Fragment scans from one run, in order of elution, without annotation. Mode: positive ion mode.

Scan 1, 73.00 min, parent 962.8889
  662.6721 100
  663.7041 98
  578.6052 84
  689.6901 73
  579.5685 67
  945.9529 65
  688.7267 54
  661.7167 37
  577.6345 30
  550.5087 15
  607.7381 14
  635.6608 13
  606.6245 13
  551.6383 10
  634.6957 10
  691.7225 10
  633.7399 10
  660.7535 10
  690.7932 10
  687.8078 9
  605.7049 8
  604.5945 8
  945.0398 7
  717.7853 7
  549.5228 6
  716.7687 5
  576.7727 4
  632.6859 4
  580.3760 4
  659.7520 3
  581.6937 3
  603.6409 3
  927.9006 2
  664.6718 2
  631.7257 2
  665.7096 2

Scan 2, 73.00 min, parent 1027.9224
  1009.1667 100
  967.2214 95
  997.8534 86
  1010.0067 55
  688.8434 44
  771.5015 42
  673.7126 35
  989.0920 32
  714.8950 32
  659.6429 32
  420.4185 30
  759.8882 29
  421.4740 27
  396.2770 26
  509.2080 25
  952.8850 24
  732.5621 24
  578.7290 22
  989.9651 19
  756.4692 19
  871.7015 19
  577.6732 18
  925.7676 18
  953.7428 17
  775.0419 17
  661.7310 15
  703.6974 15
  979.9456 15
  1001.1675 15
  707.4207 15
  790.9749 15
  955.4493 15
  504.4822 14
  460.4575 14
  993.0275 14
  830.8197 14

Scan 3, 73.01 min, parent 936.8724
  95.0844 100
  109.0999 75
  97.1001 41
  123.1154 34
  184.0708 26
  96.0876 26
  663.6172 23
  636.5925 23
  111.1154 22
  110.1030 20
  135.1149 19
  137.1311 18
  578.5112 17
  662.6084 17
  121.0996 14
  98.1030 14
  124.1185 13
  579.5178 12
  637.5951 11
  634.5805 10
  112.1189 8
  551.4908 8
  93.0684 8
  635.5818 8
  265.2426 7
  929.2854 7
  165.1619 7
  552.4960 7
  313.2620 7
  149.1302 7
  183.1907 7
  311.2902 7
  151.9432 6
  689.7302 6
  239.2374 6
  176.7998 6

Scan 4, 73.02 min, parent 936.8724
  663.6188 100
  662.6270 71
  637.6417 67
  636.6596 57
  635.6488 49
  578.5391 40
  551.5806 33
  579.4941 32
  634.5846 29
  919.9430 24
  553.5262 23
  691.6843 22
  550.4659 20
  607.6080 20
  552.4894 19
  661.6118 17
  606.6819 16
  665.6179 14
  690.6749 11
  580.6331 11
  577.6511 10
  609.6920 9
  664.6014 9
  608.5823 9
  549.6699 8
  581.5854 7
  605.6591 6
  919.2753 5
  523.6703 5
  524.5475 3
  633.6631 3
  638.4478 2
  521.5334 2
  689.5817 2
  655.5784 1
  525.6299 1

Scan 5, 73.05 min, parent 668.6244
  640.5101 100
  483.2841 54
  497.2893 45
  282.2697 36
  443.5141 36
  312.2905 30
  655.8151 29
  317.2685 27
  651.5704 25
  413.3909 25
  659.3710 23
  479.4297 23
  662.7905 23
  485.8883 22
  228.1632 17
  195.1604 14
  302.1985 14
  174.9933 13
  137.0787 12

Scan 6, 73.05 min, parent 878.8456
  184.0706 100
  579.5226 50
  605.5412 47
  577.5106 35
  578.5154 20
  109.0998 15
  95.0842 14
  265.2487 9
  97.1002 8
  551.4965 7
  239.2332 7
  604.5285 6
  266.2519 5
  111.1152 5
  121.0995 4
  313.2717 4
  177.0544 4
  387.3412 4
  119.9616 3
  149.1298 3
  813.5613 3
  151.1453 3
  765.2969 3
  176.0317 3
  247.2393 3
  369.0335 3
  345.7364 3
  230.0644 3
  533.8638 3
  469.7783 3
  136.1142 3
  131.0547 2

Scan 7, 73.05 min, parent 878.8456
  819.6254 100
  861.7988 96
  577.5522 93
  818.6801 87
  605.6821 62
  607.4904 60
  579.6416 56
  858.2799 54
  839.1895 40
  477.7374 38
  823.2329 35
  588.3951 32
  762.5859 31
  492.9439 29
  604.6052 19
  168.9629 16
  591.7268 14
  288.9050 14
  620.6872 14
  715.5801 13
  786.2902 12
  361.7960 11
  716.7002 10
  526.9965 10
  272.2576 10
  302.1716 9
  332.2991 8
  345.7232 7

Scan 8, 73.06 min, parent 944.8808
  688.6498 100
  687.6998 59
  662.7582 56
  926.9261 34
  578.6208 19
  604.5635 18
  689.6443 17
  716.7410 14
  613.5259 11
  661.7251 11
  575.6303 10
  577.5599 9
  631.6045 9
  660.7639 9
  659.6982 8
  614.6588 7
  349.2825 7
  927.9912 7
  576.5963 7
  670.6929 7
  690.8831 6
  632.7849 6
  603.4225 5
  585.7133 4
  595.6863 4
  568.6498 4
  706.7498 4
  584.7216 3
  645.5487 3
  900.5524 3
  550.6127 3
  502.5009 3
  473.8486 3
  717.6995 3
  634.6409 3
  902.0061 3

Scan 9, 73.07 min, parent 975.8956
  95.0843 100
  109.0998 65
  311.2319 54
  97.0999 48
  123.1152 39
  121.0995 26
  592.5293 25
  135.1149 23
  111.1155 23
  676.6196 20
  137.1304 16
  265.2487 12
  591.5224 12
  227.1762 11
  688.6212 11
  107.0839 11
  149.1295 11
  293.2252 11
  96.0878 10
  159.1154 9
  110.1024 9
  266.2506 9
  269.2209 8
  349.3396 8
  213.1595 8
  163.1446 8
  211.1436 8
  199.1453 8
  247.2400 7
  185.1302 7
  171.1146 7
  151.1462 7
  145.0991 7
  702.6375 6
  184.0708 6
  131.0847 6

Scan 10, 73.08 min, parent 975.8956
  647.7073 100
  719.7323 20
  733.6693 16
  609.6482 13
  648.7246 13
  957.9926 10
  311.2259 10
  705.5647 7
  958.9006 6
  735.9156 5
  646.5731 5
  637.5912 4
  535.5879 4
  640.5687 4
  641.7328 4
  592.6501 4
  227.1212 4
  675.8066 4
  479.4024 3
  693.6799 3
  676.7998 3
  906.1311 3
  367.1670 3
  721.7328 3
  849.7831 3
  623.6116 3
  948.0121 3
  661.6383 3
  526.2910 3
  566.9557 2
  734.7990 2
  868.0919 2
  423.4632 2
  825.6328 2
  821.7866 2
  595.2830 2

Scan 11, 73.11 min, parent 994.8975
  977.8824 100
  994.9014 37
  649.7100 25
  648.7289 19
  647.7941 18
  645.7283 15
  711.7228 10
  695.7361 8
  737.7252 8
  710.6869 7
  626.5371 7
  627.6101 5
  639.7009 4
  978.7323 4
  709.7122 3
  625.6656 3
  617.7572 3
  959.7751 3
  613.6495 3
  736.6503 3
  739.8868 3
  653.7142 3
  712.7178 2
  976.0117 2
  708.7047 2
  713.7300 2
  611.6409 2
  351.3730 2
  738.7307 2
  667.6760 1
  683.7211 1
  609.5758 1
  707.7133 1
  681.9084 1
  839.8684 1
  641.8180 1

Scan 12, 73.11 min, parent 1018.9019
  95.0848 100
  736.6161 99
  97.1000 88
  735.6180 71
  409.2096 58
  106.8908 53
  597.6075 49
  710.8949 49
  133.0741 47
  173.2162 46
  239.1990 46
  970.6233 46
  580.1659 46
  161.8941 45
  280.7872 44
  107.9464 43
  105.0671 43
  882.0057 42
  631.3892 42
  717.3965 41
  430.9556 39
  96.8735 34

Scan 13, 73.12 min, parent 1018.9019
  735.7638 100
  736.8032 44
  737.7037 31
  651.6781 29
  623.5641 29
  624.6562 28
  625.5861 28
  707.6956 17
  733.7753 15
  738.8110 13
  626.6506 12
  714.4666 11
  601.6194 10
  652.6943 10
  734.7053 10
  710.5714 9
  653.6893 8
  1001.2434 8
  654.8152 7
  677.8004 6
  679.6494 6
  709.6775 6
  712.6558 6
  711.6401 5
  683.6260 5
  762.9232 5
  965.6614 5
  708.7815 5
  618.0450 4
  629.7892 4
  638.9598 4

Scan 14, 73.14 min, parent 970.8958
  687.5991 100
  954.0226 94
  714.7610 86
  688.7587 68
  601.7804 59
  713.8135 58
  953.0275 43
  951.9989 35
  686.1130 27
  603.8714 27
  602.6656 26
  621.6674 23
  690.9159 20
  575.6887 19
  715.7476 17
  630.6011 15
  716.8495 15
  330.6551 14
  527.8975 12
  639.7391 12
  643.8335 12
  646.6900 11
  292.3376 11
  655.2100 11
  613.7856 11
  659.6885 10
  640.8895 10
  277.1422 10
  699.8623 10
  592.6507 10
  717.9130 10
  761.1088 10
  925.1060 9
  729.8253 9
  658.0273 8
  632.7104 8

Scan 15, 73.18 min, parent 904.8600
  605.5847 100
  577.6301 41
  631.6685 32
  887.7511 23
  603.6839 19
  604.6619 12
  607.6080 4
  578.4876 3
  341.2853 3
  829.8304 2
  606.8561 2
  845.7876 2
  659.6816 2
  576.6904 2
  647.4490 2
  721.5790 2
  888.8308 2
  691.7104 1
  633.6781 1
  733.8018 1
  620.7900 1
  793.1917 1
  275.1500 1
  541.2523 1
  579.7701 1
  870.1349 1

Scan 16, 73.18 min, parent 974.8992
  675.6193 100
  701.6345 77
  577.5111 62
  591.5262 52
  95.0844 38
  109.0999 27
  661.6035 26
  97.1001 22
  687.6197 22
  563.4957 20
  265.2492 18
  123.1154 17
  363.3575 13
  689.6352 13
  111.1155 12
  605.5432 12
  121.0997 12
  135.1151 11
  239.2334 11
  647.5888 11
  673.6030 11
  349.3419 9
  247.2386 7
  137.1306 7
  715.6490 7
  149.1305 7
  151.1461 5
  619.5573 5
  603.5262 4
  729.6683 4
  633.5742 4
  377.3745 4
  125.1306 4
  163.1460 4
  165.1617 4
  279.2648 3

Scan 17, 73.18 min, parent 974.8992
  675.6921 100
  701.6526 64
  577.5660 59
  591.5933 54
  957.9045 42
  661.6748 28
  563.5364 21
  687.6973 20
  673.6783 15
  647.6827 11
  689.7825 10
  605.6422 10
  619.7028 7
  715.7524 7
  659.7388 6
  633.7191 5
  603.5638 4
  703.7094 4
  702.3436 4
  940.1202 3
  729.8757 2
  617.6865 2
  958.6794 2
  635.6664 2
  565.7137 2
  676.6188 2
  641.6971 2
  719.6830 2
  578.5594 2
  592.4513 1
  593.8685 1
  579.5477 1
  692.7689 1
  662.3848 1
  693.7932 1
  589.7177 1

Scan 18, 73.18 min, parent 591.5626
  97.1000 100
  95.0844 94
  109.0998 57
  121.0996 43
  111.1154 40
  135.1148 36
  123.1152 22
  265.2487 19
  149.1307 17
  430.9444 15
  247.2374 12
  137.1299 12
  93.0686 11
  125.1307 11
  151.1465 10
  107.0843 10
  163.1457 9
  99.1159 9
  279.2637 8
  261.2547 8
  431.9502 8
  239.2345 7
  323.2921 7
  165.1622 6
  113.1321 6
  293.2824 6
  139.1097 6
  173.8003 5
  351.3155 5
  332.0621 4
  285.8836 4
  202.1219 4
  200.1467 4
  225.1362 4
  181.0888 4
  173.9960 4

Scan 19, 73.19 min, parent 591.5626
  309.3290 100
  279.2914 88
  265.2439 83
  307.3228 68
  281.2562 65
  574.4055 63
  573.5276 53
  533.0078 34
  155.1688 31
  327.1527 24
  183.2121 24
  317.3368 24
  335.3535 23
  123.1476 23
  225.2105 22
  137.1227 21
  349.3107 21
  531.6081 18
  135.0982 18
  321.3469 18
  535.7944 17
  247.1927 16
  211.2330 16
  261.1802 15
  127.0875 15
  545.5860 14
  163.1246 14
  141.1682 14
  249.2973 14
  165.1070 14
  209.1208 13
  177.1885 13
  453.5437 12
  219.2493 12
  493.5752 11
  205.2211 11

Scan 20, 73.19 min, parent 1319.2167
  1301.4229 100
  865.9457 18
  1064.9663 14
  1243.1659 10
  780.6147 9
  1288.0095 9
  1274.3213 9
  1275.3295 8
  947.2477 7
  1291.4786 7
  290.1758 7
  1129.2266 5
  867.4462 5
  1307.3311 4
  841.1169 4
  673.8765 4
  710.0351 4
  1302.2399 4
  723.0934 4
  680.0917 4
  435.9340 4
  831.7347 4
  1259.6606 4
  890.4517 4
  748.4652 3
  1057.5803 3
  364.0463 3
  379.4392 2
  1283.1105 2

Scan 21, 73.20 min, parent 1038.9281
  1021.9047 100
  739.7056 24
  715.7789 18
  627.5386 18
  689.6747 16
  655.6104 15
  737.7584 13
  1003.9901 10
  687.7041 9
  713.7666 8
  765.7725 6
  741.7139 6
  629.5753 5
  711.6287 3
  685.7409 3
  599.5070 2
  690.8165 2
  657.6680 2
  683.7156 1
  659.7795 1
  661.6724 1
  743.8713 1
  692.7373 1
  315.3538 1
  653.6023 1
  691.7797 1
  767.7500 1
  339.4011 1
  977.6705 1

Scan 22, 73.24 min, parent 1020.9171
  1003.9348 100
  1002.2115 91
  960.9572 47
  651.6519 45
  1003.1927 44
  625.5506 33
  738.8281 31
  735.7257 29
  663.7845 29
  737.8455 26
  721.6409 26
  961.6586 26
  1011.4978 22
  626.7102 20
  339.2679 19
  933.0682 19
  736.7338 19
  623.4912 19
  739.7019 19
  962.8728 18
  627.4957 18
  673.9051 18
  599.2086 17
  813.1306 17
  669.8705 16
  732.6437 16
  649.5574 15
  367.3240 15
  629.6156 14
  966.9573 14
  741.7507 13
  713.3938 13
  849.0210 13
  635.8730 13
  912.8298 13
  601.6679 13

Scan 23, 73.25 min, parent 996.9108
  980.0148 100
  978.1083 33
  979.0879 29
  648.6769 13
  647.8562 12
  714.6426 8
  669.7673 7
  941.2101 7
  937.0911 7
  712.7161 6
  612.6460 6
  649.6940 6
  713.5854 6
  843.8204 6
  716.8942 5
  711.6370 5
  601.7520 5
  651.5913 5
  964.3105 4
  631.7094 4
  528.2935 4
  295.2592 4
  683.6207 4
  980.9531 4
  723.7151 4
  696.8496 4
  627.5352 4
  836.5923 4
  842.2416 4
  965.1344 3
  697.9067 3
  675.6880 3
  737.7284 3
  602.6548 3
  962.4906 3
  715.6560 3

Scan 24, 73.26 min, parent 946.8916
  929.9426 100
  647.7691 61
  646.7772 33
  673.7067 27
  661.5978 22
  563.6698 17
  645.8120 16
  675.7745 15
  577.6300 14
  591.6298 12
  619.7440 11
  665.7244 11
  663.6693 10
  929.0309 8
  564.7872 8
  687.9635 7
  672.8220 7
  691.7596 6
  674.6379 6
  633.6861 6
  615.7871 5
  589.6284 5
  535.5179 5
  660.8195 5
  618.6450 5
  590.6855 5
  565.5825 5
  649.5110 5
  701.7321 4
  592.7087 4
  887.7594 4
  659.6101 4
  617.6827 4
  593.6758 4
  689.6670 4
  669.5482 3

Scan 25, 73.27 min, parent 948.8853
  675.6189 100
  649.6042 89
  577.5110 56
  95.0844 43
  563.4944 39
  109.0998 30
  549.4794 24
  661.6042 22
  663.6196 22
  97.1000 21
  123.1153 21
  689.6351 20
  703.6500 20
  677.6353 18
  591.5251 15
  111.1154 13
  265.2492 13
  647.5891 13
  565.5109 12
  239.2334 12
  137.1306 12
  551.4963 11
  635.5888 10
  121.0997 10
  135.1151 10
  619.5601 7
  247.2382 6
  125.1310 6
  151.1458 5
  149.1307 5
  633.5768 5
  605.5369 5
  537.4786 5
  621.5704 4
  313.2698 4
  579.5261 4

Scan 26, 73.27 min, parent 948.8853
  675.6847 100
  649.6661 97
  577.5417 62
  563.5020 49
  677.6466 33
  663.6663 33
  661.6575 29
  549.5240 27
  689.6630 25
  931.8972 23
  703.7479 18
  647.6553 18
  591.6396 16
  635.7480 14
  565.6890 13
  551.6146 8
  605.6050 6
  621.6503 6
  619.6125 5
  579.6254 5
  535.5217 4
  667.6807 4
  537.6195 4
  593.5710 4
  633.7426 4
  691.6182 3
  931.0238 2
  648.6592 2
  645.7206 2
  578.2284 2
  603.6876 2
  693.7687 2
  666.7440 1
  620.8879 1
  607.6571 1
  651.2731 1

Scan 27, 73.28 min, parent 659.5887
  95.0844 100
  109.0998 63
  97.1000 59
  121.0996 48
  135.1150 41
  123.1152 25
  111.1155 23
  93.0688 22
  107.0842 20
  149.1303 19
  137.1308 9
  659.5844 7
  163.1460 7
  265.2487 6
  151.1461 5
  247.2394 4
  111.0790 4
  321.3112 4
  91.0531 4
  177.1615 4
  153.1253 4
  125.1310 4
  125.0944 4
  97.0636 3
  99.0791 3
  113.0942 3
  303.3001 2
  105.0687 2
  133.0998 2
  139.1098 2
  179.1763 2
  219.2075 2
  205.1914 2
  127.1106 2
  175.1470 2
  147.1155 2

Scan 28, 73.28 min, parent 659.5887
  321.2880 100
  377.3456 37
  265.1782 36
  585.6068 31
  293.2918 30
  403.4546 13
  303.3037 13
  349.3054 11
  247.1421 9
  641.6291 9
  405.4025 7
  347.3818 7
  601.6492 7
  149.1402 6
  219.2394 6
  331.3426 5
  603.7943 5
  642.5933 5
  301.2743 5
  151.1083 5
  359.3470 5
  135.0956 5
  375.4131 5
  237.2758 4
  233.1686 4
  251.1372 3
  223.1375 3
  623.7682 3
  163.1695 3
  275.3067 3
  586.5224 3
  145.1402 3
  179.1603 3
  567.7828 3
  322.3000 3
  392.9646 3

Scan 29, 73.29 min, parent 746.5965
  184.0337 100
  605.6057 19
  729.7217 6
  728.7715 5
  547.3666 3
  184.9265 3
  369.4213 2
  482.4460 1
  727.7103 1

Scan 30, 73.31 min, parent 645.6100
  97.1001 100
  111.1156 56
  95.0844 28
  109.0999 20
  645.6106 15
  125.1309 13
  123.1155 12
  121.0997 11
  135.1152 11
  137.1308 6
  149.1309 5
  265.2494 5
  107.0844 4
  163.1463 3
  93.0687 3
  151.1463 3
  323.2903 3
  363.3564 3
  247.2384 3
  165.1619 3
  345.3451 2
  205.1920 2
  177.1613 1
  191.1772 1
  139.1098 1
  219.2085 1
  91.0530 1
  99.1150 1
  179.1771 1
  321.3110 1
  426.0740 1
  193.1921 1

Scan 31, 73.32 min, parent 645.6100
  363.3334 100
  345.3357 60
  391.4595 27
  307.3549 26
  373.4544 15
  289.3557 12
  335.3476 11
  627.6625 8
  149.0869 8
  179.1394 7
  323.3523 7
  219.1339 7
  261.1734 6
  233.2321 6
  135.1366 6
  249.3008 6
  223.2100 6
  191.1544 6
  317.3120 5
  321.3306 5
  364.1214 5
  205.1822 4
  193.1778 4
  275.2068 4
  177.1887 4
  247.2406 4
  279.2906 4
  207.2245 4
  163.1165 3
  195.2143 3
  209.2009 3
  237.2591 3
  251.2006 3
  461.3487 2
  235.1905 2
  403.4330 2

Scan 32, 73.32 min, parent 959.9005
  942.8770 100
  604.6198 82
  686.7245 70
  659.6966 57
  941.7179 50
  658.7250 49
  950.3899 49
  632.5768 47
  899.8966 46
  675.5678 37
  660.9352 37
  916.7969 32
  731.9767 31
  913.7878 27
  505.2699 26
  871.0793 25
  576.4504 24
  674.6941 24
  422.3456 22
  702.6914 22
  688.5917 20
  412.3640 20
  575.4186 19
  743.7488 19
  703.7363 19
  577.6724 19
  642.2979 19
  941.0139 18
  490.8210 18
  605.5302 18
  367.3803 17
  409.4592 16
  578.7064 15
  615.2759 14
  424.9784 13
  886.5743 12

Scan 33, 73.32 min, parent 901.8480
  97.1000 100
  257.2441 65
  111.1154 61
  95.0845 45
  109.0999 40
  135.1150 23
  265.2486 21
  184.0706 21
  123.1153 20
  121.0997 20
  163.1458 18
  149.1305 17
  247.2385 15
  125.1306 14
  619.5931 12
  137.1307 12
  229.2129 12
  93.0689 10
  153.1259 10
  107.0842 10
  139.1098 9
  125.0946 9
  111.0791 9
  645.6202 8
  177.1609 8
  901.8468 8
  167.1409 8
  577.5121 7
  181.1567 7
  191.1762 7
  151.1458 6
  321.3097 6
  97.0637 6
  219.2075 6
  205.1903 6
  165.1615 5

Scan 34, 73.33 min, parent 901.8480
  645.5958 100
  619.6868 58
  659.6807 20
  563.5977 18
  673.8834 16
  647.6072 12
  591.6488 11
  633.6233 8
  577.6871 8
  627.8408 7
  646.6344 6
  884.2310 5
  660.7041 4
  537.7660 4
  885.1692 4
  549.6852 4
  349.2933 3
  827.7623 3
  280.7164 3
  620.4167 2
  589.6064 2
  295.1907 2
  601.6932 2
  649.4234 2
  535.6791 2
  377.2313 2
  333.3703 2
  211.2216 2
  533.5345 2
  309.3287 2
  868.3202 2
  273.2863 2
  610.6154 2
  299.3498 1
  845.3400 1
  570.7147 1

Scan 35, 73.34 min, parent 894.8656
  184.0705 100
  337.9652 6
  128.1033 6
  224.0827 6
  457.0244 6
  599.0251 6
  791.7141 6
  228.7403 5
  363.1064 5
  696.0701 5
  191.9274 5
  589.1888 5
  93.0764 5

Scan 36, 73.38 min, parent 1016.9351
  717.6572 100
  716.6528 64
  604.5302 45
  605.5327 35
  95.0844 31
  689.6267 24
  632.5603 24
  265.2490 23
  97.1000 22
  688.6226 20
  715.6494 19
  109.0999 18
  603.5257 17
  633.5634 16
  121.0997 16
  135.1151 14
  266.2525 14
  111.1156 12
  123.1154 11
  377.3717 10
  378.3766 9
  96.0878 7
  149.1305 7
  631.5577 7
  136.1186 7
  247.2389 7
  110.1032 6
  137.1308 6
  687.6184 5
  606.5438 5
  98.1034 5
  350.3448 5
  248.2421 5
  607.5444 4
  293.2798 4
  743.6746 4

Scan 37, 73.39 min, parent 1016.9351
  716.7632 100
  717.7332 73
  604.6298 54
  999.9733 48
  998.9430 41
  715.7650 35
  688.7121 33
  605.6323 32
  632.6270 27
  603.6204 25
  689.7294 22
  633.6537 17
  687.7163 13
  631.6434 12
  606.6237 7
  660.6932 5
  714.7354 4
  743.7764 3
  982.1069 3
  661.6580 3
  659.6252 3
  742.7660 3
  981.0480 2
  607.6378 2
  1000.7257 2
  690.7831 2
  745.9110 2
  634.7208 2
  635.6855 1
  713.7687 1
  718.7823 1

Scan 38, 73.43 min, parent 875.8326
  619.6826 100
  647.7137 17
  565.6073 16
  591.5419 14
  563.7042 13
  593.5696 12
  605.8311 10
  633.5312 9
  537.6548 8
  309.6709 8
  607.8275 6
  551.4631 6
  628.9644 5
  523.7600 4
  576.5120 4
  321.3481 4
  536.8956 4
  635.6888 3
  638.5233 3
  373.2553 3
  604.7771 3
  609.4358 3
  838.1394 3
  816.7516 3
  419.2643 3
  313.3361 2
  858.6844 2
  844.3115 2
  535.7618 2
  579.5623 2
  601.4397 2
  575.6459 2
  169.9839 2
  515.3389 2
  501.4980 1
  365.3366 1

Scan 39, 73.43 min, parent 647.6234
  97.1000 100
  111.1155 49
  95.0844 24
  109.0999 22
  647.6250 14
  125.1309 12
  123.1153 9
  121.0999 8
  98.1034 8
  112.1186 6
  135.1146 5
  137.1303 5
  239.2332 4
  297.2740 4
  165.1618 3
  93.0687 3
  107.0846 3
  151.1457 2
  391.3915 2
  149.1307 2
  257.2421 2
  96.0879 2
  477.5714 2
  439.2220 2
  280.7315 2
  619.5370 2
  247.2381 2
  128.9150 1
  111.0577 1
  283.0573 1
  281.7859 1
  139.1472 1
  126.8873 1
  205.9206 1
  294.8923 1
  270.7956 1

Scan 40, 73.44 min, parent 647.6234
  391.3778 100
  373.3315 57
  647.6313 37
  281.2854 9
  347.4255 8
  275.3087 7
  365.4042 7
  239.3032 6
  183.1773 6
  233.2589 6
  247.2389 6
  163.1531 5
  219.2084 4
  307.3773 4
  151.1998 4
  393.3537 4
  309.3192 4
  323.3333 4
  591.6107 4
  279.1848 4
  345.3907 3
  297.2891 3
  177.2139 3
  629.5448 3
  197.2261 3
  225.2802 3
  291.2669 3
  441.2487 3
  364.4132 3
  535.2715 3
  179.1658 3
  205.1739 2
  374.4462 2
  265.3145 2
  293.3330 2
  321.2805 2

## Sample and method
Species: Homo sapiens
MS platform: LTQ Orbitrap Velos
Material: cultured lung cells, lipid extract
Extract: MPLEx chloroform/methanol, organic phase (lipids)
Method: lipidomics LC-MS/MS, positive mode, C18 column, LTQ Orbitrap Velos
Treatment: mock infection
Time: 48 h
Strain: Calu-3
Title: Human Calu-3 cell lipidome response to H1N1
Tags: omics, lipidomics, H7N9
Accession: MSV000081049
